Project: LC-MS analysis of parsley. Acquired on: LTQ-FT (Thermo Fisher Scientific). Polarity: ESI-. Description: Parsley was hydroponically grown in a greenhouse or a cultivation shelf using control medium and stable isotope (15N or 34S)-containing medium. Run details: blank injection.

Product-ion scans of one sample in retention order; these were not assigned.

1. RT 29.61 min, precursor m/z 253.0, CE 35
strong (>30%): 207.0
medium (5-30%): 208.9
weak (<5%): 235.0

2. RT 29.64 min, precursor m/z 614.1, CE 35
strong (>30%): 605.6
medium (5-30%): 203.2 522.0 556.3 570.3 577.7 582.3 595.6 596.7 604.5
weak (<5%): 529.5

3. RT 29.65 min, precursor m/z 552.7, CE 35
strong (>30%): 460.4 489.9 507.0 529.5 533.9
medium (5-30%): 406.0 407.1 465.0 517.1 520.8 536.8 538.7

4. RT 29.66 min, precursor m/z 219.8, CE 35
strong (>30%): 201.1 201.9
medium (5-30%): 146.0 175.3 175.9 184.0 202.8 220.0
weak (<5%): 132.0 205.1

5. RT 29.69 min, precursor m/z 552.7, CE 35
strong (>30%): 478.9 485.0 496.6 507.2 509.0 523.8 543.3
medium (5-30%): 295.9 508.0 515.8 530.9 535.0

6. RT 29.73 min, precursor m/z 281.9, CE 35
strong (>30%): 235.9
medium (5-30%): 263.9
weak (<5%): 245.8 253.8

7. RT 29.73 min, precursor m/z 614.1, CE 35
strong (>30%): 395.3 540.9 567.9 569.9 570.8 597.0 607.6
medium (5-30%): 365.6 522.0 567.2 568.9 584.4 593.7 594.7 596.0

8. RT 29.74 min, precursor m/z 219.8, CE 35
strong (>30%): 201.3 202.0
medium (5-30%): 125.2 146.9 156.7 173.9 175.2 176.3 181.9 191.2 204.9 219.8
weak (<5%): 126.0 171.3

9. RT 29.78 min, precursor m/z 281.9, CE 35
strong (>30%): 236.0
medium (5-30%): 264.0
weak (<5%): 238.2 245.8 263.0

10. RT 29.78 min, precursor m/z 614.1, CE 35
strong (>30%): 522.9 546.8 552.0 567.7 570.5 595.7
medium (5-30%): 482.7 545.9 569.0 578.0 596.8

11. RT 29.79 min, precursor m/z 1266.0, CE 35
strong (>30%): 643.8 1006.0 1106.2 1240.8
medium (5-30%): 1256.8

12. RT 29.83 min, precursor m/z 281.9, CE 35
strong (>30%): 236.0
medium (5-30%): 238.0 263.9
weak (<5%): 245.9

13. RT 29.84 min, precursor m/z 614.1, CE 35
strong (>30%): 500.2 543.8 567.9 587.3 590.3 596.1
medium (5-30%): 577.8 578.5 604.7

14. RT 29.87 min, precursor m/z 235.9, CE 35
strong (>30%): 145.9 191.8
medium (5-30%): 147.7 221.0

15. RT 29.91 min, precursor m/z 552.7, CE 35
strong (>30%): 465.0 478.9 522.9 529.8 535.1
medium (5-30%): 438.5 466.1 505.9 536.0

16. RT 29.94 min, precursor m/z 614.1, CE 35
strong (>30%): 463.3 469.3 516.5 523.8 526.8 531.9 545.8 567.8 569.0 585.1 586.7 595.9 596.9 606.0
medium (5-30%): 478.5 525.5 573.1 605.4

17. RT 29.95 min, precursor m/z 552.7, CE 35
strong (>30%): 407.1 462.9 464.0 484.6 506.1 510.6 534.6
medium (5-30%): 269.9 338.9 531.8 541.2 553.0

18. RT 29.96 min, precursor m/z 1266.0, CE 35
strong (>30%): 1106.1
medium (5-30%): 1238.1 1243.5

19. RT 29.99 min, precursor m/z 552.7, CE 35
strong (>30%): 419.2 485.2 506.4 534.7 552.8
medium (5-30%): 446.0 460.8 463.1 496.9 507.2 508.8 509.4 517.0 524.4

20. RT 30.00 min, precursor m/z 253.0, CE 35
strong (>30%): 207.1
weak (<5%): 234.9

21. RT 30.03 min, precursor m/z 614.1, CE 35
strong (>30%): 450.6 567.3 567.9 584.9 586.0 591.4 596.0 599.0 605.8
medium (5-30%): 526.9 541.4 545.8 547.0 569.0 582.3 595.3 596.8

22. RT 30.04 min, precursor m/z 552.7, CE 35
strong (>30%): 385.1 452.2 506.2 508.1 534.7 543.4 545.3
medium (5-30%): 434.0 506.8 529.3 531.8

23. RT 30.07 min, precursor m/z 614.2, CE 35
strong (>30%): 443.1 570.5 582.7 592.3 595.7 597.1 607.4
medium (5-30%): 412.8 527.1 546.2 568.4

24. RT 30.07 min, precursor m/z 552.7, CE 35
strong (>30%): 464.9 468.0 552.9
medium (5-30%): 463.0 499.4 506.1 534.9 537.4 543.4 549.1

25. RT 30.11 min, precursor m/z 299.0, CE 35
strong (>30%): 253.1
medium (5-30%): 280.8
weak (<5%): 255.0

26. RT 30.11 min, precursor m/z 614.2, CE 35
strong (>30%): 437.2 526.0 569.3 570.6 595.9
medium (5-30%): 497.8 514.4 567.6 585.7 586.5 597.3

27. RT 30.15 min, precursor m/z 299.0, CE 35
strong (>30%): 253.1
weak (<5%): 255.0 280.9

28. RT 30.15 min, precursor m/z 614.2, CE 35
strong (>30%): 454.4 570.6 578.4 596.5 599.5 606.3
medium (5-30%): 524.8 568.0 569.0 569.9 579.3 586.6 590.7 598.8

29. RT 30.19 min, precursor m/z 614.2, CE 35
strong (>30%): 568.0 569.4 570.8 604.8
medium (5-30%): 529.9 540.0 596.0 599.9

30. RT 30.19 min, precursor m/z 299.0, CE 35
strong (>30%): 253.1
weak (<5%): 255.1 281.1

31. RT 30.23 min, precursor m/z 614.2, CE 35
strong (>30%): 567.9 576.6 596.0
medium (5-30%): 568.7 572.7 596.6 599.0 604.6

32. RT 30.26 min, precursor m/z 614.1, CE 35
strong (>30%): 568.3 569.0 570.5 586.7 596.5 598.5
medium (5-30%): 273.5 530.7 591.4 595.5

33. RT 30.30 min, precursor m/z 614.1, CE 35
strong (>30%): 305.9 568.2 569.9 577.9 591.2 596.0
medium (5-30%): 409.4 505.9 590.3 613.9

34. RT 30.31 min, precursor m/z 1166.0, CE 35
strong (>30%): 1006.2
medium (5-30%): 1094.7

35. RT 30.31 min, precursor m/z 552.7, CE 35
strong (>30%): 464.0 480.4 490.2 507.3 531.8 534.8 553.0
medium (5-30%): 423.9 494.9 511.7 516.4 517.3

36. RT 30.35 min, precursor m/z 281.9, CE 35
strong (>30%): 236.0
medium (5-30%): 237.8 263.9
weak (<5%): 185.0 246.1 253.9 263.1

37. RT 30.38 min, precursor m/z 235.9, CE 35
strong (>30%): 145.9 191.8
medium (5-30%): 221.1
weak (<5%): 147.8

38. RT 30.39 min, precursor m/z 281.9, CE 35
strong (>30%): 236.0
medium (5-30%): 264.1
weak (<5%): 245.9 263.0

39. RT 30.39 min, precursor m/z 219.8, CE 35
strong (>30%): 201.2 201.9
medium (5-30%): 146.0 156.9 176.1 183.9 188.8 204.9 220.0
weak (<5%): 191.1 192.1

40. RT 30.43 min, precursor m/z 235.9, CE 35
strong (>30%): 145.9
medium (5-30%): 191.8
weak (<5%): 101.9 147.9 221.0
